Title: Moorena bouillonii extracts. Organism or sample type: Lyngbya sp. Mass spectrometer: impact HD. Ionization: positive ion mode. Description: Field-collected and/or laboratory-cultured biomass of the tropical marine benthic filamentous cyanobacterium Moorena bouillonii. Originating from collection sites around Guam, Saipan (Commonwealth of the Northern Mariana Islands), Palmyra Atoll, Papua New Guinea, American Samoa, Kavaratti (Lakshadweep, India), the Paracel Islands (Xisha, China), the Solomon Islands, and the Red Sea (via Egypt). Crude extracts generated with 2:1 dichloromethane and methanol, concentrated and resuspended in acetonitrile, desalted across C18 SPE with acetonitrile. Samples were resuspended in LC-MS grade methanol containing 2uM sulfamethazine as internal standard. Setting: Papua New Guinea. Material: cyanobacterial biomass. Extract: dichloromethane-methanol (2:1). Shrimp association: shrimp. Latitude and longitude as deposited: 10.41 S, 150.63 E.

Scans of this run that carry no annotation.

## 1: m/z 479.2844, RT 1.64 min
309.164 = 1 / 327.162 = 1 / 328.171 = 1 / 343.192 = 28 / 344.194 = 6
345.196 = 1 / 477.272 = 1 / 479.285 = 100

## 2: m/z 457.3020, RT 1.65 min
95.055 = 3 / 109.071 = 3 / 136.052 = 59 / 137.055 = 7 / 153.079 = 14
168.081 = 100 / 169.085 = 10 / 185.110 = 57 / 186.113 = 7 / 289.178 = 4
321.207 = 52 / 322.210 = 10

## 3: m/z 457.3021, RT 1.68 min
67.020 = 2 / 95.057 = 3 / 105.042 = 2 / 108.052 = 3 / 136.051 = 42
137.057 = 4 / 153.081 = 14 / 168.082 = 100 / 169.084 = 8 / 185.110 = 55
186.112 = 4 / 289.176 = 2 / 321.208 = 43 / 322.211 = 10

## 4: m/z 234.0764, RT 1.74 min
103.026 = 9 / 128.024 = 10 / 131.024 = 15 / 146.036 = 4 / 165.047 = 4
173.112 = 3 / 178.058 = 20 / 179.064 = 7 / 180.064 = 8 / 189.052 = 4
191.055 = 3 / 204.063 = 13 / 205.069 = 10 / 206.080 = 72 / 207.083 = 9
216.063 = 3 / 217.073 = 11 / 218.074 = 4 / 232.058 = 6 / 234.076 = 100

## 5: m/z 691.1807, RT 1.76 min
86.066 = 9 / 121.076 = 9 / 154.048 = 6 / 182.009 = 10 / 193.025 = 18
198.040 = 100 / 199.042 = 11 / 200.020 = 20 / 211.037 = 93 / 212.042 = 6
215.069 = 95 / 216.070 = 9 / 238.049 = 7 / 239.036 = 46 / 417.156 = 6
435.110 = 13 / 449.103 = 6 / 453.122 = 23 / 454.129 = 9 / 455.130 = 6
479.093 = 6 / 691.179 = 18

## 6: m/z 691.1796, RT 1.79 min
86.067 = 13 / 121.076 = 6 / 157.056 = 6 / 180.031 = 6 / 182.005 = 7
193.025 = 15 / 198.041 = 89 / 199.044 = 9 / 200.020 = 30 / 211.037 = 78
212.041 = 8 / 213.030 = 5 / 215.069 = 100 / 216.071 = 7 / 239.034 = 40
240.039 = 6 / 435.113 = 12 / 449.102 = 9 / 451.099 = 5 / 453.127 = 25
602.022 = 5 / 691.182 = 24

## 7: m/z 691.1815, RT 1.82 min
86.065 = 10 / 129.970 = 7 / 182.007 = 8 / 193.026 = 23 / 198.041 = 87
199.040 = 12 / 200.022 = 17 / 211.037 = 81 / 215.069 = 100 / 216.072 = 12
239.033 = 44 / 240.035 = 8 / 391.115 = 7 / 417.156 = 7 / 435.108 = 15
449.101 = 8 / 453.122 = 28 / 454.125 = 8 / 455.135 = 7 / 540.004 = 9
622.032 = 7 / 691.179 = 20

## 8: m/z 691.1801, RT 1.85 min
86.065 = 13 / 129.971 = 8 / 180.028 = 9 / 193.024 = 15 / 198.041 = 100
199.045 = 10 / 200.021 = 31 / 211.037 = 82 / 212.038 = 7 / 215.068 = 95
216.071 = 13 / 217.065 = 9 / 227.068 = 9 / 239.034 = 39 / 435.112 = 16
449.102 = 8 / 451.100 = 6 / 453.123 = 19 / 455.129 = 8 / 477.099 = 9
602.019 = 8 / 691.179 = 18

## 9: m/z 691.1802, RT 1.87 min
86.065 = 11 / 154.046 = 7 / 180.029 = 17 / 182.004 = 10 / 193.025 = 19
198.040 = 100 / 199.043 = 12 / 200.020 = 22 / 211.037 = 72 / 212.042 = 10
215.069 = 91 / 216.069 = 8 / 239.034 = 28 / 423.278 = 8 / 435.114 = 13
449.101 = 12 / 453.124 = 23 / 455.133 = 10 / 477.100 = 7 / 540.002 = 14
602.020 = 11 / 691.175 = 18

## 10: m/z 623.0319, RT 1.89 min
269.924 = 4 / 287.937 = 4 / 289.933 = 7 / 290.917 = 4 / 291.927 = 5
329.949 = 4 / 331.945 = 11 / 351.952 = 8 / 353.948 = 4 / 373.957 = 4
393.965 = 21 / 395.961 = 4 / 413.971 = 13 / 415.968 = 11 / 455.983 = 18
457.980 = 6 / 475.991 = 21 / 477.986 = 36 / 540.005 = 88 / 541.008 = 11
558.015 = 29 / 623.032 = 100

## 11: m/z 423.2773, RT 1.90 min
105.041 = 3 / 114.102 = 6 / 227.168 = 3 / 250.129 = 4 / 265.137 = 3
269.094 = 3 / 309.207 = 4 / 323.221 = 85 / 324.227 = 19 / 331.205 = 4
343.170 = 4 / 423.278 = 100

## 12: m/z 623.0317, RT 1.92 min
269.924 = 4 / 289.933 = 5 / 290.917 = 4 / 291.927 = 4 / 329.948 = 4
331.946 = 10 / 351.952 = 6 / 353.947 = 4 / 393.964 = 19 / 413.972 = 11
415.968 = 12 / 455.983 = 16 / 457.981 = 6 / 475.990 = 20 / 477.986 = 32
478.984 = 4 / 540.004 = 83 / 541.007 = 11 / 558.016 = 28 / 623.032 = 100

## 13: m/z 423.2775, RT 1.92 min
114.102 = 5 / 130.976 = 3 / 196.112 = 4 / 309.207 = 3 / 312.182 = 3
323.221 = 77 / 324.225 = 18 / 325.158 = 5 / 325.228 = 3 / 365.123 = 3
423.277 = 100

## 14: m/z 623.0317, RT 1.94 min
289.931 = 5 / 290.916 = 4 / 331.945 = 10 / 351.952 = 7 / 353.948 = 4
373.958 = 3 / 393.965 = 18 / 395.960 = 4 / 413.972 = 11 / 415.968 = 11
455.983 = 17 / 457.979 = 6 / 475.990 = 18 / 477.986 = 33 / 540.005 = 82
541.008 = 9 / 558.016 = 27 / 623.032 = 100

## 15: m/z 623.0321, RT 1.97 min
269.925 = 5 / 287.936 = 4 / 289.932 = 6 / 290.917 = 4 / 291.928 = 4
331.944 = 12 / 351.953 = 8 / 353.948 = 5 / 373.959 = 4 / 393.964 = 21
395.960 = 5 / 413.972 = 14 / 415.966 = 12 / 455.984 = 18 / 457.979 = 6
475.990 = 20 / 477.986 = 33 / 540.004 = 90 / 541.007 = 11 / 558.016 = 32
559.020 = 4 / 623.032 = 100

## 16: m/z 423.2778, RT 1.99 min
114.100 = 6 / 307.145 = 5 / 323.221 = 96 / 324.224 = 15 / 325.164 = 5
343.175 = 10 / 423.277 = 100

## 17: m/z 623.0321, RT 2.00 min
269.925 = 4 / 287.937 = 4 / 289.932 = 6 / 291.927 = 4 / 331.945 = 11
333.940 = 4 / 351.952 = 8 / 353.948 = 4 / 373.957 = 4 / 393.965 = 22
395.960 = 4 / 413.971 = 13 / 415.967 = 13 / 455.983 = 19 / 457.980 = 5
475.990 = 21 / 477.987 = 36 / 478.984 = 4 / 540.004 = 92 / 541.008 = 9
558.016 = 30 / 623.031 = 100

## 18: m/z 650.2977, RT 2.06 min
650.300 = 100

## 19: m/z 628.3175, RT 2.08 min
86.066 = 2 / 134.071 = 4 / 172.092 = 2 / 206.100 = 6 / 209.058 = 3
216.086 = 100 / 217.090 = 15 / 226.084 = 9 / 234.097 = 10 / 244.119 = 14
282.116 = 4 / 283.099 = 2 / 300.125 = 3 / 339.179 = 4 / 347.186 = 4
413.215 = 7 / 625.039 = 7

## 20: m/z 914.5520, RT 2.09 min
129.045 = 5 / 134.073 = 69 / 180.083 = 100 / 181.086 = 16 / 199.091 = 8
217.107 = 6 / 235.119 = 9 / 291.182 = 8 / 329.180 = 10 / 346.204 = 6
347.187 = 8 / 402.225 = 7 / 414.219 = 8 / 420.235 = 14 / 438.244 = 5
477.307 = 9 / 486.264 = 6 / 581.325 = 24 / 582.333 = 8 / 599.336 = 23
600.336 = 7 / 784.455 = 5

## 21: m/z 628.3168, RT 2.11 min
86.066 = 2 / 111.054 = 2 / 134.072 = 4 / 172.091 = 3 / 206.100 = 5
209.058 = 4 / 216.085 = 100 / 217.089 = 17 / 226.085 = 7 / 234.098 = 8
244.119 = 15 / 245.119 = 2 / 282.116 = 6 / 300.129 = 3 / 339.176 = 6
347.188 = 3 / 413.216 = 10 / 515.230 = 4 / 516.232 = 2 / 625.035 = 6

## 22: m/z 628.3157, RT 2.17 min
111.053 = 4 / 134.072 = 3 / 172.093 = 2 / 183.082 = 4 / 206.100 = 3
209.059 = 5 / 216.086 = 100 / 217.088 = 14 / 218.089 = 2 / 226.086 = 10
234.098 = 8 / 244.120 = 15 / 245.121 = 3 / 282.117 = 7 / 339.175 = 5
413.215 = 7 / 515.229 = 3 / 625.038 = 9 / 628.318 = 2

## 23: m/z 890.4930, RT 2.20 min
622.028 = 6 / 709.370 = 7 / 805.447 = 12 / 806.430 = 6 / 807.453 = 4
890.491 = 100

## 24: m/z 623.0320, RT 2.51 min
125.966 = 4 / 269.925 = 4 / 289.933 = 6 / 290.916 = 4 / 329.949 = 4
331.945 = 11 / 333.941 = 4 / 351.953 = 8 / 353.947 = 4 / 393.964 = 21
395.960 = 4 / 413.971 = 13 / 415.967 = 12 / 455.983 = 17 / 457.979 = 6
475.990 = 20 / 477.986 = 35 / 478.985 = 4 / 540.004 = 84 / 541.007 = 10
558.016 = 28 / 623.032 = 100

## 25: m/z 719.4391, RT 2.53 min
109.036 = 6 / 443.297 = 9 / 444.280 = 8 / 558.349 = 15 / 559.357 = 25
719.435 = 100

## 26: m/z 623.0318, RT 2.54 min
289.932 = 6 / 290.916 = 4 / 311.937 = 3 / 329.949 = 4 / 331.945 = 11
333.940 = 4 / 351.952 = 8 / 353.948 = 4 / 373.957 = 4 / 393.964 = 19
395.960 = 4 / 413.971 = 13 / 415.967 = 12 / 455.983 = 18 / 457.978 = 6
475.990 = 20 / 477.986 = 33 / 478.986 = 4 / 540.004 = 89 / 541.007 = 10
558.015 = 29 / 623.031 = 100

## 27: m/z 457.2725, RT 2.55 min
95.058 = 6 / 136.052 = 50 / 153.079 = 21 / 168.082 = 100 / 169.086 = 8
182.007 = 5 / 185.110 = 56 / 186.116 = 6 / 321.206 = 21 / 323.224 = 66
324.226 = 7 / 399.153 = 4 / 454.327 = 4 / 457.271 = 77

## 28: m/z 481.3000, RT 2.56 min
223.048 = 2 / 290.246 = 1 / 343.189 = 7 / 345.206 = 16 / 346.207 = 4
481.300 = 100

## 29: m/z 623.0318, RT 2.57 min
269.924 = 4 / 287.937 = 4 / 289.933 = 6 / 290.917 = 4 / 291.927 = 4
331.945 = 10 / 351.952 = 8 / 353.948 = 4 / 373.957 = 3 / 393.964 = 19
395.961 = 4 / 413.972 = 11 / 415.967 = 12 / 455.984 = 17 / 457.979 = 6
475.990 = 19 / 477.986 = 32 / 478.984 = 4 / 540.004 = 84 / 541.006 = 10
558.016 = 28 / 623.031 = 100

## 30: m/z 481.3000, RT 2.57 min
161.110 = 1 / 343.190 = 7 / 344.194 = 2 / 345.206 = 13 / 346.210 = 2
479.280 = 1 / 481.300 = 100

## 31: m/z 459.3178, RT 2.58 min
79.022 = 2 / 81.039 = 2 / 136.051 = 54 / 137.057 = 5 / 153.080 = 8
168.081 = 100 / 169.086 = 10 / 185.109 = 57 / 186.114 = 5 / 187.121 = 3
291.194 = 2 / 321.207 = 20 / 322.211 = 5 / 323.223 = 44 / 324.226 = 9
457.272 = 23

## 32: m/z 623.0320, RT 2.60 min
269.924 = 4 / 287.936 = 4 / 289.932 = 7 / 290.916 = 4 / 329.949 = 4
331.946 = 11 / 351.951 = 8 / 353.948 = 5 / 393.965 = 18 / 395.960 = 4
413.971 = 13 / 415.967 = 14 / 455.983 = 16 / 457.981 = 5 / 475.990 = 20
477.986 = 36 / 478.983 = 4 / 540.004 = 86 / 541.008 = 11 / 558.015 = 29
559.020 = 4 / 623.032 = 100

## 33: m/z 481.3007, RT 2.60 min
329.177 = 1 / 343.191 = 10 / 344.193 = 2 / 345.205 = 11 / 346.206 = 2
479.279 = 1 / 481.300 = 100

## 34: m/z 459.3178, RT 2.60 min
109.073 = 3 / 136.052 = 34 / 137.056 = 9 / 153.080 = 14 / 168.081 = 100
169.085 = 8 / 185.110 = 45 / 186.111 = 6 / 321.207 = 19 / 322.211 = 5
323.224 = 28 / 324.229 = 3 / 457.273 = 30

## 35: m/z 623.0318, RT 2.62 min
269.926 = 4 / 287.936 = 4 / 289.932 = 6 / 331.945 = 10 / 333.941 = 4
351.951 = 8 / 353.949 = 4 / 373.958 = 4 / 393.965 = 20 / 413.972 = 12
415.968 = 12 / 455.984 = 18 / 457.979 = 6 / 475.991 = 19 / 477.986 = 34
478.984 = 4 / 540.005 = 83 / 541.006 = 9 / 558.016 = 26 / 623.032 = 100

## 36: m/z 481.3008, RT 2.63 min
311.183 = 1 / 343.190 = 10 / 344.190 = 2 / 345.205 = 10 / 346.206 = 3
479.255 = 4 / 479.298 = 1 / 481.300 = 100

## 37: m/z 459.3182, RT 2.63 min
69.036 = 2 / 93.039 = 3 / 108.053 = 5 / 123.061 = 2 / 136.052 = 56
137.057 = 4 / 139.087 = 2 / 140.081 = 2 / 153.080 = 10 / 168.081 = 100
169.086 = 9 / 185.109 = 71 / 289.179 = 3 / 321.208 = 16 / 323.222 = 31
324.225 = 7 / 325.235 = 3 / 457.273 = 24

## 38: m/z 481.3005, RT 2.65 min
242.063 = 1 / 343.191 = 11 / 344.189 = 2 / 345.207 = 15 / 346.210 = 2
479.260 = 6 / 481.301 = 100

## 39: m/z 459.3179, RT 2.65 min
95.055 = 3 / 109.073 = 3 / 119.021 = 2 / 136.052 = 51 / 137.056 = 7
153.079 = 12 / 168.081 = 100 / 169.083 = 12 / 185.110 = 66 / 186.110 = 8
289.181 = 3 / 321.209 = 31 / 322.209 = 9 / 323.222 = 32 / 324.223 = 6
457.270 = 6

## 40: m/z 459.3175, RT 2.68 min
69.036 = 5 / 93.038 = 4 / 115.048 = 7 / 136.053 = 50 / 137.055 = 4
153.080 = 12 / 168.081 = 100 / 169.084 = 11 / 185.109 = 60 / 186.112 = 10
321.207 = 26 / 322.200 = 3 / 323.224 = 20 / 324.227 = 8

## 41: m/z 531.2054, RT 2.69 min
303.141 = 3 / 304.142 = 3 / 348.164 = 4 / 398.222 = 3 / 402.209 = 11
403.215 = 4 / 404.135 = 7 / 429.224 = 17 / 487.216 = 43 / 488.217 = 9
489.212 = 8 / 531.204 = 100

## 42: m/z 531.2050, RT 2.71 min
202.109 = 1 / 233.179 = 1 / 303.135 = 3 / 309.025 = 1 / 331.136 = 3
344.097 = 1 / 347.115 = 3 / 348.112 = 2 / 402.216 = 5 / 403.206 = 2
404.137 = 2 / 414.212 = 3 / 429.229 = 7 / 430.225 = 1 / 487.213 = 44
488.217 = 9 / 489.216 = 6 / 531.205 = 100

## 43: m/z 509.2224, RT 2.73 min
72.047 = 8 / 97.072 = 35 / 140.029 = 7 / 166.012 = 14 / 183.040 = 8
184.024 = 67 / 185.027 = 7 / 185.053 = 9 / 196.152 = 37 / 197.155 = 9
237.093 = 13 / 287.041 = 8 / 314.053 = 35 / 315.055 = 7 / 362.219 = 7
368.103 = 14 / 385.131 = 18 / 411.110 = 15 / 447.222 = 11 / 491.211 = 31
492.216 = 11 / 509.222 = 100

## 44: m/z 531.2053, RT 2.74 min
179.042 = 1 / 245.148 = 1 / 303.141 = 2 / 331.135 = 1 / 347.118 = 1
400.204 = 1 / 402.213 = 7 / 403.214 = 3 / 404.138 = 4 / 414.215 = 3
429.227 = 8 / 430.229 = 3 / 487.214 = 42 / 488.216 = 13 / 489.214 = 5
490.217 = 1 / 531.205 = 100

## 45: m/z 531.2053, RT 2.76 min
303.143 = 2 / 331.136 = 2 / 347.114 = 2 / 402.212 = 6 / 403.215 = 2
404.139 = 4 / 405.140 = 1 / 414.213 = 3 / 415.219 = 1 / 429.225 = 10
430.228 = 2 / 431.222 = 1 / 433.090 = 2 / 445.165 = 1 / 446.185 = 1
487.214 = 40 / 488.218 = 12 / 489.212 = 5 / 490.210 = 1 / 531.205 = 100

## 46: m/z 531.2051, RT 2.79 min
245.149 = 1 / 303.142 = 2 / 331.138 = 2 / 347.115 = 2 / 348.120 = 1
402.214 = 7 / 403.217 = 2 / 404.138 = 3 / 414.216 = 3 / 429.225 = 10
430.225 = 2 / 433.095 = 1 / 446.188 = 1 / 487.213 = 45 / 488.218 = 15
489.215 = 5 / 490.218 = 1 / 531.205 = 100

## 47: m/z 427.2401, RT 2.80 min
143.065 = 5 / 173.111 = 5 / 307.194 = 8 / 337.198 = 12 / 367.217 = 100
368.222 = 38

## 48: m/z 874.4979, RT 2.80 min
531.206 = 9 / 532.208 = 4 / 533.220 = 2 / 789.456 = 7 / 874.498 = 100

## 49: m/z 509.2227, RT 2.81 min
72.047 = 7 / 97.072 = 46 / 140.029 = 12 / 166.010 = 10 / 183.040 = 9
184.024 = 73 / 185.028 = 13 / 185.055 = 8 / 196.152 = 36 / 237.091 = 14
269.028 = 9 / 287.043 = 7 / 314.053 = 35 / 315.056 = 7 / 368.102 = 13
385.131 = 19 / 393.100 = 9 / 411.112 = 14 / 447.222 = 8 / 491.211 = 35
492.214 = 13 / 509.223 = 100

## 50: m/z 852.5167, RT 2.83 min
134.071 = 74 / 233.115 = 12 / 239.123 = 8 / 329.179 = 100 / 330.180 = 18
340.205 = 10 / 341.209 = 9 / 346.204 = 22 / 347.207 = 9 / 411.242 = 15
501.293 = 12 / 507.302 = 15 / 508.309 = 18 / 531.206 = 17 / 668.389 = 28
669.389 = 21 / 685.414 = 13 / 691.437 = 11 / 739.421 = 8 / 825.517 = 9
835.511 = 8 / 852.516 = 86

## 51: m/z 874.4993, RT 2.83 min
531.206 = 6 / 532.206 = 3 / 533.208 = 1 / 676.360 = 2 / 693.384 = 2
778.440 = 1 / 789.440 = 13 / 790.446 = 6 / 872.500 = 2 / 874.496 = 100

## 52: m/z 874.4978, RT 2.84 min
295.065 = 2 / 531.210 = 2 / 532.209 = 1 / 693.384 = 2 / 778.441 = 2
789.443 = 11 / 790.443 = 4 / 791.454 = 2 / 874.497 = 100

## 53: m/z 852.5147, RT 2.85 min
134.072 = 57 / 219.123 = 11 / 233.110 = 9 / 329.178 = 100 / 330.176 = 17
340.200 = 20 / 346.203 = 20 / 411.245 = 12 / 507.300 = 32 / 508.306 = 15
531.205 = 14 / 565.325 = 13 / 572.333 = 10 / 578.345 = 10 / 650.381 = 8
668.394 = 33 / 669.397 = 13 / 685.416 = 14 / 691.430 = 18 / 739.427 = 16
824.524 = 9 / 852.516 = 86

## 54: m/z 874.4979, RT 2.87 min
134.073 = 2 / 531.202 = 2 / 663.378 = 1 / 693.380 = 2 / 789.446 = 13
790.449 = 7 / 791.456 = 1 / 846.520 = 1 / 871.475 = 4 / 872.461 = 2
874.497 = 100

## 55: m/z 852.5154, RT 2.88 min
104.044 = 16 / 134.074 = 90 / 175.086 = 9 / 233.114 = 12 / 265.141 = 10
322.193 = 9 / 329.177 = 100 / 330.182 = 26 / 340.202 = 23 / 346.203 = 18
411.245 = 10 / 507.304 = 39 / 508.307 = 13 / 524.335 = 13 / 565.325 = 10
578.337 = 12 / 668.393 = 27 / 669.392 = 22 / 691.430 = 18 / 739.429 = 18
740.440 = 11 / 852.516 = 76

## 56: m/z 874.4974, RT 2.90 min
134.073 = 2 / 693.379 = 2 / 694.398 = 2 / 771.440 = 2 / 778.441 = 2
789.442 = 14 / 790.452 = 5 / 871.468 = 3 / 871.524 = 2 / 874.497 = 100

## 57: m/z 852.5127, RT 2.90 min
104.043 = 21 / 134.073 = 89 / 135.077 = 11 / 233.111 = 12 / 322.195 = 10
329.176 = 100 / 330.181 = 24 / 340.208 = 21 / 346.207 = 26 / 411.242 = 18
507.305 = 18 / 508.304 = 11 / 550.348 = 9 / 565.324 = 15 / 668.390 = 31
669.392 = 17 / 685.429 = 10 / 691.428 = 13 / 739.433 = 21 / 740.426 = 11
834.508 = 11 / 852.518 = 71

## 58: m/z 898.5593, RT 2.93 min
134.072 = 100 / 135.075 = 8 / 180.081 = 12 / 219.121 = 4 / 237.133 = 5
329.179 = 4 / 333.196 = 5 / 351.212 = 5 / 422.246 = 4 / 477.303 = 3
565.323 = 4 / 566.334 = 3 / 583.336 = 46 / 584.343 = 21 / 585.348 = 5

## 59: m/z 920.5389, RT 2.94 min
224.059 = 1 / 499.284 = 1 / 666.387 = 2 / 920.540 = 100

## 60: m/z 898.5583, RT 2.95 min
119.047 = 3 / 123.056 = 2 / 134.072 = 100 / 135.076 = 7 / 180.082 = 11
201.114 = 3 / 219.122 = 5 / 237.133 = 4 / 329.179 = 2 / 333.199 = 5
346.206 = 2 / 347.187 = 2 / 351.207 = 5 / 422.252 = 4 / 423.250 = 2
477.304 = 4 / 565.330 = 7 / 566.326 = 3 / 583.336 = 43 / 584.341 = 17
585.344 = 4 / 654.380 = 4
